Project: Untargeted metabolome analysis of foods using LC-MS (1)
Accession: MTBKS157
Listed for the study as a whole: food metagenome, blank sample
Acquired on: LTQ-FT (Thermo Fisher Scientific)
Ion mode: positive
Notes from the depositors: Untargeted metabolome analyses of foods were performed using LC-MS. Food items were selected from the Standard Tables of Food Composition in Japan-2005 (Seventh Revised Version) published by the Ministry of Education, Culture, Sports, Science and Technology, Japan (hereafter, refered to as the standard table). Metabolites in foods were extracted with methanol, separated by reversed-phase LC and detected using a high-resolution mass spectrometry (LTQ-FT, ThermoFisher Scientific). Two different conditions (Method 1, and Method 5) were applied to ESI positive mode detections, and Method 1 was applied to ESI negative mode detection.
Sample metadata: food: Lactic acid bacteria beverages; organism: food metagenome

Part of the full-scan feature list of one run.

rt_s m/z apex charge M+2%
1203 613.829 1.8e4 - -
1208 524.744 2.2e4 2 -
1208 690.536 1.6e4 - -
1210 414.045 2.2e4 - -
1210 576.097 1.5e4 - -
1216 204.086 2.1e4 - -
1217 521.255 3.3e4 - -
1225 398.203 3.1e4 1 -
1226 204.086 2.1e4 - -
1226 690.535 1.7e4 - -
1228 414.045 2.0e4 - -
1228 613.810 1.8e4 - -
1234 324.129 1.8e4 1 -
1235 307.102 4.5e4 1 -
1235 635.178 2.8e4 1 -
1235 613.788 1.6e4 - -
1237 345.058 2.8e4 1 -
1237 651.152 1.6e4 1 -
1237 613.820 1.6e4 - -
1256 325.112 5.1e4 1 -
1263 204.086 1.7e4 - -
1263 613.796 1.6e4 - -
1263 690.518 1.6e4 - -
1274 613.817 1.5e4 - -
1283 204.086 1.9e4 - -
1288 690.551 1.5e4 - -
1290 254.161 5.0e4 - -
1292 613.805 1.5e4 - -
1295 325.112 4.0e4 - -
1299 255.164 2.0e4 - -
1299 478.250 1.5e4 - -
1302 613.821 1.9e4 - -
1302 690.545 1.7e4 - -
1306 613.793 1.7e4 - -
1308 690.561 1.5e4 - -
1311 414.045 2.8e4 1 -
1311 613.811 1.8e4 - -
1315 255.164 2.6e4 - -
1316 204.086 1.6e4 1 -
1320 1297.425 2.7e4 1 29
1338 254.161 5.8e4 - -
1347 204.086 1.5e4 - -
1349 398.203 1.8e4 - -
1362 414.045 2.0e4 1 -
1377 371.179 2.0e4 2 -
1377 741.349 1.9e4 1 -
1389 416.226 1.8e4 2 -
1393 375.964 2.1e4 - -
1393 500.614 2.0e4 3 -
1395 375.713 2.8e4 2 -
1403 690.533 1.5e4 - -
1403 613.809 1.5e4 - -
1429 338.182 2.4e4 1 -
1429 398.203 2.1e4 1 -
1433 380.192 1.5e4 - -
1435 690.540 1.6e4 - -
1437 325.113 2.3e4 1 -
1446 325.113 2.3e4 - -
1448 523.581 2.0e4 3 -
1456 414.045 1.5e4 - -
1464 469.564 3.2e4 3 -
1464 703.841 1.8e4 2 -
1466 415.880 2.8e4 3 -
1466 980.439 2.2e4 1 -
1466 605.259 1.9e4 1 -
1466 490.724 1.6e4 - -
1472 327.047 1.4e4 - -
1476 622.815 4.1e4 2 -
1478 415.546 6.7e4 3 -
1480 690.495 1.5e4 - -
1482 613.773 1.5e4 - -
1485 613.761 1.5e4 - -
1487 690.491 1.5e4 - -
1489 361.529 2.6e4 3 -
1493 307.511 3.3e4 3 -
1493 541.789 2.4e4 2 -
1495 684.282 5.3e4 1 7
1495 460.763 2.7e4 2 -
1500 471.089 2.3e4 1 -
1500 545.292 1.5e4 - -
1504 598.212 2.2e4 1 -
1504 325.112 1.5e4 1 -
1515 681.317 1.5e4 2 -
1517 380.192 1.5e4 - -
1522 325.113 1.7e4 - -
1547 433.133 1.7e4 1 -
1551 414.045 1.8e4 - -
1553 600.291 2.0e4 2 -
1556 577.318 1.5e4 1 -
1558 471.089 2.7e4 1 9
1558 455.115 1.9e4 1 -
1558 325.112 1.6e4 - -
1566 414.045 2.1e4 - -
1575 380.192 2.1e4 1 -
1575 598.212 1.9e4 - -
1577 613.793 1.6e4 - -
1581 437.202 2.7e4 1 -
1585 166.085 3.0e4 1 -
1587 454.170 2.2e4 1 -
1588 690.502 1.5e4 - -
1590 166.086 3.3e4 - -
1590 166.086 2.6e4 - -
1590 556.362 1.8e4 - -
1590 802.444 1.8e4 - -
1592 508.202 3.5e4 1 -
1592 613.810 1.4e4 - -
1598 690.519 1.6e4 - -
1598 613.802 1.5e4 - -
1601 456.186 3.6e4 1 -
1618 438.239 4.7e4 2 -
1626 308.171 5.8e4 1 -
1649 588.298 5.7e4 1 5
1651 357.213 5.8e4 2 -
1651 738.302 1.5e4 1 -
1653 1019.451 2.1e4 1 15
1653 713.418 2.1e4 1 -
1663 471.089 1.5e4 1 -
1665 372.164 3.1e4 2 -
1668 414.045 1.5e4 - -
1676 220.118 1.7e4 - -
1684 589.282 5.2e4 1 6
1686 220.118 2.3e4 1 -
1691 220.118 1.5e4 - -
1695 290.160 2.1e4 2 -
1697 528.872 1.7e4 - -
1697 619.882 1.5e4 - -
1700 619.681 1.5e4 - -
1700 599.643 1.5e4 3 -
1700 690.507 1.4e4 - -
1702 542.766 2.7e4 2 -
1704 528.874 4.3e4 - -
1704 660.840 3.6e4 2 -
1704 660.589 2.9e4 1 -
1704 587.271 1.7e4 - -
1704 529.276 1.7e4 - -
1704 690.527 1.5e4 - -
1706 661.091 3.8e4 - -
1706 528.673 3.1e4 - -
1706 529.075 2.7e4 - -
1706 545.625 2.6e4 3 -
1706 587.070 1.9e4 - -
1706 587.472 1.5e4 - -
1710 620.076 5.9e4 2 -
1710 496.263 3.7e4 - -
1710 496.664 3.0e4 - -
1710 554.861 2.4e4 - -
1710 620.828 2.3e4 - -
1710 554.661 2.0e4 - -
1710 690.512 1.8e4 - -
1710 693.324 1.7e4 2 -
1710 613.795 1.7e4 - -
1712 580.316 4.4e4 - -
1712 496.464 3.7e4 - -
1712 555.061 2.0e4 - -
1712 522.940 1.6e4 3 -
1714 464.053 5.8e4 - -
1714 463.853 3.7e4 - -
1714 464.254 3.1e4 - -
1714 464.454 2.1e4 - -
1714 772.414 1.8e4 3 -
1714 496.865 1.5e4 - -
1716 772.747 2.0e4 3 -
1718 431.442 3.3e4 - -
1718 431.642 3.0e4 - -
1718 541.248 2.5e4 2 -
1718 734.320 1.6e4 1 -
1718 718.398 1.5e4 3 -
1718 1081.488 1.5e4 1 -
1720 539.050 5.9e4 2 -
1720 498.537 4.7e4 2 -
1720 539.803 1.9e4 - -
1720 431.843 1.9e4 - -
1720 399.232 1.7e4 - -
1722 498.788 4.0e4 - -
1722 461.739 1.7e4 2 -
1729 690.522 1.5e4 - -
1731 497.238 1.5e4 3 -
1737 693.066 2.5e4 2 -
1739 380.713 2.0e4 2 -
1741 621.308 3.3e4 1 -
1741 311.158 1.9e4 2 -
1745 698.307 1.8e4 3 -
1747 424.229 1.9e4 2 -
1751 613.275 1.7e4 - -
1751 613.024 1.5e4 2 -
1753 372.164 1.5e4 2 -
1755 400.212 2.4e4 3 -
1758 444.245 5.5e4 1 -
1758 352.208 2.2e4 2 -
1758 613.776 1.8e4 - -
1758 690.497 1.7e4 - -
1760 567.265 3.0e4 2 -
1763 690.502 1.7e4 - -
1765 403.890 1.5e4 3 -
1769 613.806 1.8e4 - -
1771 597.552 1.8e4 - -
1771 613.821 1.7e4 - -
1772 1126.550 4.0e4 1 20
1772 506.750 2.6e4 2 -
1776 575.061 2.0e4 2 -
